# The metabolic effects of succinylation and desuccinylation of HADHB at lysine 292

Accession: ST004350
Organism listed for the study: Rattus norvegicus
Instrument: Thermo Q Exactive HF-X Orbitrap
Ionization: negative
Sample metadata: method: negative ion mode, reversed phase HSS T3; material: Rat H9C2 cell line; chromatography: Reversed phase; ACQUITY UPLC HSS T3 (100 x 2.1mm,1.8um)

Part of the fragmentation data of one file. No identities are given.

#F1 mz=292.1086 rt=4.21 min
59.0127 (3)
78.9577 (5)
80.9640 (2)
90.0334 (3)
96.9590 (3)
96.9684 (2)
125.0533 (2)
126.0593 (100)
127.0635 (7)
150.0000 (23)
173.0923 (2)
201.0106 (1)
235.0005 (10)

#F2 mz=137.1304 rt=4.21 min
78.9578 (6)
91.0414 (1)
93.0336 (90)
94.0291 (3)
94.0369 (5)
95.0494 (1)
99.9248 (3)
108.0205 (18)
109.0280 (2)
137.1299 (100)

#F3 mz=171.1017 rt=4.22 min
57.0336 (1)
59.0128 (1)
71.0126 (1)
71.0492 (1)
78.9578 (1)
83.0493 (1)
89.0231 (5)
96.9683 (2)
97.0648 (1)
99.0797 (1)
99.9248 (1)
109.0649 (2)
111.0804 (4)
115.9196 (1)
125.0956 (3)
126.0987 (1)
127.0759 (3)
127.1113 (8)
139.0393 (1)
144.0443 (1)
153.0901 (5)
171.1028 (100)

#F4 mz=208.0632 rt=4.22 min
59.0127 (4)
82.0700 (1)
96.9679 (1)
125.0534 (2)
126.0593 (100)
127.0634 (4)
141.0911 (2)
181.0842 (2)

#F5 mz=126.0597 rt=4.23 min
60.8142 (2)
82.0703 (9)
122.1838 (2)
126.0593 (100)

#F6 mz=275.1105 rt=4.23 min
125.0533 (2)
126.0593 (100)
127.0634 (4)

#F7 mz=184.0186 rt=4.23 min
57.0334 (9)
59.0126 (1)
68.9948 (7)
69.0336 (1)
69.9981 (1)
78.9582 (4)
96.9689 (4)
97.0643 (2)
112.9845 (7)
113.9877 (4)
123.0803 (3)
125.0228 (2)
125.0526 (2)
126.0591 (100)
127.0634 (5)
139.1115 (6)
140.0709 (2)
140.8947 (2)
141.0909 (5)
184.0190 (5)

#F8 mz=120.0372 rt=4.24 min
50.7334 (20)
59.0127 (36)
77.0382 (100)
100.9219 (23)

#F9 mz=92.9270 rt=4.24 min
59.0127 (4)
65.0134 (5)
65.0388 (3)
66.0337 (1)
74.9894 (4)
92.9269 (100)

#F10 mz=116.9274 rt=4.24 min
99.9248 (16)
100.9243 (1)
116.9271 (100)

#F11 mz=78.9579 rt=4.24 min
78.9577 (100)

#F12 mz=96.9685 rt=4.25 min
78.9577 (100)
96.9681 (19)

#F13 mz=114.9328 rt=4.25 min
59.0127 (4)
71.0125 (1)
71.0491 (8)
97.0285 (1)
97.9306 (14)
114.9331 (100)

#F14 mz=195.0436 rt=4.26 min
60.0521 (5)
75.0075 (5)
78.9576 (30)
87.0405 (10)
88.0137 (25)
88.0473 (30)
89.0203 (48)
89.0538 (12)
90.0262 (8)
96.9681 (100)
112.0136 (33)
113.0207 (77)
114.0258 (50)
126.0594 (4)
130.9915 (8)
132.0372 (5)
151.1123 (4)
158.9252 (4)
160.8411 (20)
176.8947 (4)
176.9351 (4)
195.0431 (21)

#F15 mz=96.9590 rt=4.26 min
78.9577 (100)
96.9589 (22)

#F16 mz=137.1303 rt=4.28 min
66.0337 (1)
78.9576 (7)
93.0337 (76)
94.0297 (3)
94.0367 (4)
95.0494 (1)
99.9248 (2)
108.0204 (16)
109.0280 (2)
110.0234 (1)
137.1299 (100)

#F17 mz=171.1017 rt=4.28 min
57.0337 (1)
59.0127 (2)
69.0332 (1)
71.0492 (1)
78.9577 (1)
83.0494 (1)
89.0231 (8)
96.9682 (1)
97.0645 (1)
99.0799 (1)
99.9249 (1)
109.0648 (1)
111.0805 (9)
115.9196 (1)
125.0956 (3)
127.0760 (2)
127.1113 (9)
153.0902 (10)
154.0933 (1)
171.1028 (100)

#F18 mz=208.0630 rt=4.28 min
59.0127 (6)
78.9578 (1)
89.0230 (1)
96.9681 (3)
125.0532 (3)
126.0593 (100)
127.0634 (5)
141.0911 (1)
164.9404 (1)
181.0839 (1)

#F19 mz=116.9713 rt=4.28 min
99.9248 (100)
100.9254 (5)

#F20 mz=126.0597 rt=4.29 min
80.0244 (2)
82.0701 (6)
115.2871 (1)
126.0593 (100)

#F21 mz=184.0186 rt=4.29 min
57.0335 (10)
59.0127 (5)
68.9944 (32)
69.0332 (2)
69.9982 (5)
78.9577 (8)
87.0070 (2)
96.9681 (10)
97.0646 (4)
112.9846 (35)
113.9878 (22)
114.9888 (3)
123.0802 (5)
125.0235 (3)
125.0525 (2)
126.0592 (100)
127.0633 (5)
139.1114 (8)
140.0708 (5)
140.8951 (7)
141.0909 (16)
184.0206 (4)

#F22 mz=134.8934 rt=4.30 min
65.0134 (3)
66.0090 (1)
92.0238 (85)
93.0270 (2)
93.0337 (1)
96.9683 (2)
99.9248 (2)
106.0417 (1)
107.0356 (9)
107.0484 (6)
133.0137 (1)
134.8927 (100)

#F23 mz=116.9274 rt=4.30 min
99.9248 (15)
100.9254 (1)
116.9270 (100)

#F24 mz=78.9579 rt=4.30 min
78.9577 (100)

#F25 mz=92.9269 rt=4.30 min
59.0127 (4)
65.0134 (5)
66.0337 (1)
74.9894 (3)
92.9269 (100)

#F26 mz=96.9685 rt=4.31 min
78.9577 (100)
96.9681 (20)

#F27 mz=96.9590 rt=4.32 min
78.9577 (100)
96.9589 (23)

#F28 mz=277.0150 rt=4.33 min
56.9791 (4)
59.0129 (4)
78.9578 (16)
79.9563 (2)
80.9641 (15)
93.0338 (23)
96.9589 (2)
96.9681 (10)
116.9270 (2)
121.0279 (9)
126.0594 (23)
127.0635 (7)
146.0811 (2)
150.0004 (6)
156.9248 (2)
174.9955 (100)
175.9991 (7)
194.9388 (3)
197.0619 (1)
223.0287 (3)
232.9825 (9)
277.0171 (10)

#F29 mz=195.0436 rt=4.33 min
59.0127 (3)
60.0522 (5)
61.0588 (3)
75.0076 (4)
78.9577 (30)
87.0405 (8)
88.0137 (22)
88.0474 (25)
89.0204 (41)
89.0539 (8)
90.0263 (8)
96.9682 (100)
112.0138 (30)
113.0196 (65)
114.0260 (43)
130.9918 (6)
132.0376 (5)
158.9251 (3)
160.8414 (16)
176.8929 (3)
176.9351 (5)
195.0435 (18)

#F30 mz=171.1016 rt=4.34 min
57.0335 (22)
59.0128 (2)
71.0491 (1)
78.9577 (1)
83.0493 (1)
87.0440 (1)
89.0231 (7)
96.9682 (1)
99.0798 (1)
99.9248 (1)
101.0592 (49)
102.0634 (2)
109.0647 (1)
111.0804 (9)
113.0595 (1)
125.0954 (2)
127.0759 (1)
127.1111 (7)
153.0900 (11)
154.0934 (1)
171.1027 (100)

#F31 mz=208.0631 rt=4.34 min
59.0127 (7)
78.9577 (2)
79.9561 (1)
80.9641 (1)
89.0231 (2)
96.9589 (1)
96.9681 (4)
125.0535 (3)
126.0593 (100)
127.0634 (5)
141.0906 (1)
164.9407 (2)
174.9952 (1)
181.0842 (1)

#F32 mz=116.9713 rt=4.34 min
99.9247 (100)
100.9252 (4)

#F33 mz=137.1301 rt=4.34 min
59.0483 (1)
78.9578 (7)
91.0414 (1)
91.1245 (1)
93.0338 (61)
94.0299 (3)
94.0369 (3)
95.0484 (1)
99.9248 (3)
108.0207 (22)
109.0280 (3)
110.0234 (1)
137.1303 (100)

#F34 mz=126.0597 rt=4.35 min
52.7449 (1)
65.4899 (1)
66.2457 (1)
82.0700 (7)
98.0649 (2)
126.0593 (100)

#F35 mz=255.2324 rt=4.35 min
78.9578 (1)
96.9682 (1)
194.9384 (1)
196.8926 (1)
219.8455 (1)
255.2321 (100)

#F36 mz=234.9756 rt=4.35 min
56.9793 (1)
57.9744 (3)
59.0126 (23)
80.9639 (2)
90.0333 (34)
91.0366 (1)
122.0055 (4)
149.9998 (100)
151.0051 (5)
174.9952 (89)
175.9988 (5)
201.0130 (3)
207.9523 (1)
207.9872 (1)

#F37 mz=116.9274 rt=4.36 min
99.9247 (15)
100.9250 (1)
116.9269 (100)

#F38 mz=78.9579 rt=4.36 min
78.9577 (100)

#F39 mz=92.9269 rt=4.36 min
59.0127 (4)
65.0134 (3)
69.9819 (1)
74.9894 (2)
92.9269 (100)

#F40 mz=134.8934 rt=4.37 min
65.0133 (3)
78.9577 (1)
92.0238 (85)
93.0279 (2)
96.9682 (2)
99.9247 (2)
106.0415 (1)
107.0356 (10)
107.0485 (6)
133.0141 (2)
134.8928 (100)

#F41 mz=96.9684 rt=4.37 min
78.9577 (100)
96.9681 (20)

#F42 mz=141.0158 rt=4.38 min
59.0127 (100)
60.0162 (2)
78.9577 (1)
97.0040 (1)
141.0173 (4)

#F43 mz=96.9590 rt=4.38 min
78.9577 (100)
96.9589 (23)

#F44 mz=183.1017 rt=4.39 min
57.0335 (3)
68.9944 (58)
112.9846 (100)
113.9879 (2)
126.0593 (2)
139.1113 (2)
183.1021 (2)

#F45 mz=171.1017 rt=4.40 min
57.0335 (18)
59.0126 (2)
71.0492 (1)
73.0286 (1)
78.9578 (1)
89.0230 (7)
96.9678 (1)
97.0645 (1)
99.0810 (1)
99.9246 (1)
101.0592 (38)
102.0632 (1)
109.0646 (1)
111.0802 (3)
113.0595 (1)
125.0955 (2)
127.0757 (1)
127.1111 (7)
153.0899 (6)
171.1026 (100)

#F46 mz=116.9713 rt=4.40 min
99.9248 (100)
100.9252 (4)

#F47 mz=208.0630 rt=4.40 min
59.0127 (11)
78.9577 (3)
79.9561 (1)
80.9641 (1)
89.0231 (3)
96.9589 (2)
96.9681 (5)
125.0534 (2)
126.0593 (100)
127.0634 (4)
141.0909 (1)
148.9932 (2)
150.0000 (1)
164.9406 (3)
174.9952 (3)
181.0844 (1)

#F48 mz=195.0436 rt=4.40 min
59.0127 (4)
60.0521 (5)
75.0074 (4)
78.9576 (32)
87.0405 (9)
88.0136 (22)
88.0473 (24)
89.0202 (42)
89.0538 (11)
90.0260 (7)
96.9680 (100)
112.0136 (31)
113.0207 (66)
114.0258 (43)
130.9913 (7)
132.0374 (5)
149.0226 (15)
160.8411 (16)
176.8946 (4)
176.9345 (5)
181.0005 (15)
195.0459 (19)

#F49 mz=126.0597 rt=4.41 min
82.0694 (4)
97.9545 (1)
126.0593 (100)

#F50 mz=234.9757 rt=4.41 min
56.9794 (1)
57.9744 (3)
59.0127 (23)
80.9640 (2)
90.0333 (34)
91.0366 (1)
122.0056 (4)
150.0000 (100)
151.0033 (5)
174.9954 (83)
175.9990 (5)
201.0132 (3)
207.9526 (1)
207.9873 (1)

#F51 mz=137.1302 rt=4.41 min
73.9648 (1)
78.9579 (8)
80.0259 (1)
91.0414 (1)
91.1245 (1)
93.0339 (45)
94.0281 (4)
94.0369 (3)
95.0494 (1)
99.9248 (3)
108.0207 (24)
109.0280 (3)
110.0234 (1)
122.0360 (1)
137.1303 (100)

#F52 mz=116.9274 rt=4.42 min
99.9248 (15)
100.9242 (1)
116.9271 (100)

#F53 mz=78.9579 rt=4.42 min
78.9577 (100)

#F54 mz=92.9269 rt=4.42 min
59.0127 (5)
65.0134 (5)
74.9894 (2)
92.9269 (100)

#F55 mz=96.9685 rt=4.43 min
78.9577 (100)
96.9681 (20)

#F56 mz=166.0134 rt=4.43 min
74.9897 (8)
91.0206 (4)
92.0255 (1)
92.9998 (3)
95.0291 (1)
108.0204 (4)
120.0203 (1)
121.0291 (6)
124.0384 (1)
136.0146 (14)
149.0089 (100)
150.0074 (18)
151.0042 (7)
166.0125 (52)

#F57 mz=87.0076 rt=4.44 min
59.0127 (4)
87.0074 (100)

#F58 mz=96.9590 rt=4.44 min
78.9577 (100)
96.9589 (23)

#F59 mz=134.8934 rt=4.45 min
65.0133 (3)
92.0246 (78)
93.0279 (2)
96.9681 (2)
99.9246 (3)
106.0415 (1)
107.0354 (10)
107.0481 (5)
133.0151 (1)
134.8942 (100)

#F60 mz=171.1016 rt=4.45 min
57.0336 (3)
59.0127 (2)
78.9578 (1)
89.0231 (7)
96.9682 (1)
97.0648 (1)
99.0801 (1)
99.9248 (1)
101.0593 (7)
109.0646 (1)
111.0805 (2)
125.0955 (3)
127.0760 (1)
127.1112 (7)
153.0901 (5)
171.1028 (100)

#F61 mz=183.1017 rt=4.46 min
57.0336 (11)
59.0127 (2)
68.9944 (60)
112.9847 (100)
113.9878 (2)
126.0594 (2)
139.1114 (4)
183.1022 (3)

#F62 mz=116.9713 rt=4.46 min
99.9249 (100)
100.9244 (5)

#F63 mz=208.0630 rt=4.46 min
59.0128 (16)
78.9577 (6)
79.9561 (2)
80.9641 (1)
89.0231 (3)
96.9589 (2)
96.9681 (6)
120.9981 (1)
125.0532 (2)
126.0593 (100)
127.0634 (4)
141.0907 (2)
148.9933 (6)
150.0012 (1)
164.9406 (3)
165.0910 (1)
181.0839 (1)
191.0548 (2)
208.0592 (1)
